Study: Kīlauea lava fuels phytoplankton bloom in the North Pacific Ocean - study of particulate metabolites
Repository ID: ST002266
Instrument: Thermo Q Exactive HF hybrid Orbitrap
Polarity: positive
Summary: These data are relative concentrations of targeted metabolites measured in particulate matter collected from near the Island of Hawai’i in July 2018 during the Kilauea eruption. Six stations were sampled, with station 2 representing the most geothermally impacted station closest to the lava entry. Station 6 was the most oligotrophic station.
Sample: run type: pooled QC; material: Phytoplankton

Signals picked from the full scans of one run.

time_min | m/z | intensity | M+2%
17.47 | 144.890 | 6.9e4 | -
17.47 | 146.886 | 3.2e4 | -
17.48 | 250.988 | 8.2e4 | -
17.48 | 174.128 | 6.9e4 | -
17.52 | 265.004 | 3.1e4 | -
17.53 | 298.890 | 3.6e4 | -
17.54 | 123.049 | 5.9e4 | -
17.54 | 300.887 | 3.1e4 | -
17.58 | 275.853 | 8.4e4 | -
17.58 | 282.279 | 3.1e4 | -
17.59 | 281.958 | 5.5e4 | -
17.60 | 200.859 | 3.5e4 | -
17.61 | 375.778 | 4.3e4 | -
17.62 | 196.007 | 1.1e5 | -
17.62 | 169.089 | 5.0e4 | -
17.62 | 171.100 | 4.1e4 | -
17.62 | 217.894 | 9.8e4 | -
17.63 | 201.150 | 5.8e4 | -
17.64 | 126.103 | 3.8e4 | -
17.64 | 392.710 | 3.3e4 | -
17.65 | 145.075 | 5.3e4 | -
17.66 | 296.790 | 1.1e5 | -
17.66 | 145.073 | 5.5e4 | -
17.66 | 727.934 | 4.5e4 | -
17.66 | 726.972 | 3.7e4 | -
17.66 | 142.939 | 3.6e4 | -
17.66 | 729.931 | 3.4e4 | -
17.66 | 412.708 | 3.4e4 | -
17.66 | 284.814 | 3.2e4 | -
17.66 | 198.965 | 1.4e5 | -
17.66 | 724.975 | 5.6e4 | -
17.66 | 345.003 | 5.4e4 | -
17.66 | 315.822 | 4.8e4 | -
17.66 | 725.937 | 3.7e4 | -
17.67 | 200.962 | 1.1e5 | -
17.67 | 173.079 | 5.1e4 | -
17.67 | 194.010 | 1.4e5 | -
17.67 | 135.048 | 3.0e4 | -
17.70 | 341.009 | 3.7e4 | -
17.71 | 144.890 | 8.4e4 | -
17.71 | 182.870 | 4.0e4 | -
17.71 | 146.886 | 4.0e4 | -
17.72 | 317.820 | 5.0e4 | -
17.73 | 250.961 | 3.5e4 | -
17.73 | 198.004 | 3.3e4 | -
17.75 | 325.841 | 3.3e4 | -
17.76 | 126.103 | 4.6e4 | -
17.77 | 722.979 | 7.3e4 | -
17.77 | 343.006 | 6.8e4 | -
17.77 | 170.096 | 2.5e5 | -
17.77 | 254.824 | 5.2e4 | -
17.77 | 347.961 | 4.9e4 | -
17.77 | 123.049 | 4.6e4 | -
17.78 | 162.907 | 1.1e5 | -
17.79 | 173.067 | 7.0e4 | -
17.80 | 258.818 | 3.6e4 | -
17.80 | 298.787 | 1.1e5 | -
17.80 | 218.158 | 5.0e4 | -
17.81 | 196.865 | 9.2e4 | -
17.81 | 198.862 | 8.8e4 | -
17.81 | 140.904 | 6.1e4 | -
17.82 | 96.922 | 6.9e4 | -
17.83 | 103.956 | 3.6e5 | -
17.84 | 342.773 | 3.1e4 | -
17.84 | 203.934 | 8.9e4 | -
17.84 | 107.967 | 6.8e4 | -
17.84 | 308.816 | 4.2e4 | -
17.84 | 300.784 | 4.0e4 | -
17.85 | 136.022 | 1.8e5 | -
17.85 | 349.958 | 4.0e4 | -
17.85 | 718.985 | 3.5e4 | -
17.85 | 261.131 | 3.2e4 | -
17.85 | 121.975 | 4.5e4 | -
17.85 | 316.776 | 3.3e4 | -
17.87 | 103.956 | 3.9e5 | -
17.87 | 180.873 | 1.2e5 | -
17.87 | 396.716 | 6.2e4 | -
17.87 | 414.705 | 5.3e4 | -
17.87 | 145.076 | 3.1e4 | -
17.88 | 138.906 | 8.8e4 | -
17.88 | 256.821 | 6.2e4 | -
17.89 | 126.103 | 4.9e4 | -
17.89 | 144.532 | 3.7e4 | -
17.89 | 145.434 | 3.4e4 | -
17.90 | 415.212 | 3.5e4 | -
17.90 | 158.998 | 3.1e4 | -
17.90 | 147.978 | 7.9e4 | -
17.90 | 720.981 | 6.2e4 | -
17.91 | 365.136 | 6.1e4 | -
17.91 | 190.902 | 7.9e4 | -
17.91 | 306.819 | 6.1e4 | -
17.92 | 416.702 | 3.6e4 | -
17.92 | 312.782 | 3.0e4 | -
17.92 | 231.929 | 8.9e4 | -
17.92 | 144.890 | 6.8e4 | -
17.92 | 146.886 | 3.1e4 | -
17.93 | 145.979 | 1.9e5 | -
17.93 | 398.713 | 5.9e4 | -
17.93 | 406.745 | 4.0e4 | -
17.94 | 200.147 | 5.5e5 | -
17.94 | 103.956 | 4.0e5 | -
17.94 | 425.287 | 1.4e5 | -
17.94 | 217.105 | 7.8e4 | -
17.94 | 262.926 | 6.2e4 | -
17.94 | 714.029 | 5.5e4 | -
17.94 | 105.954 | 1.9e5 | -
17.94 | 442.931 | 3.5e4 | -
17.95 | 221.900 | 2.2e5 | -
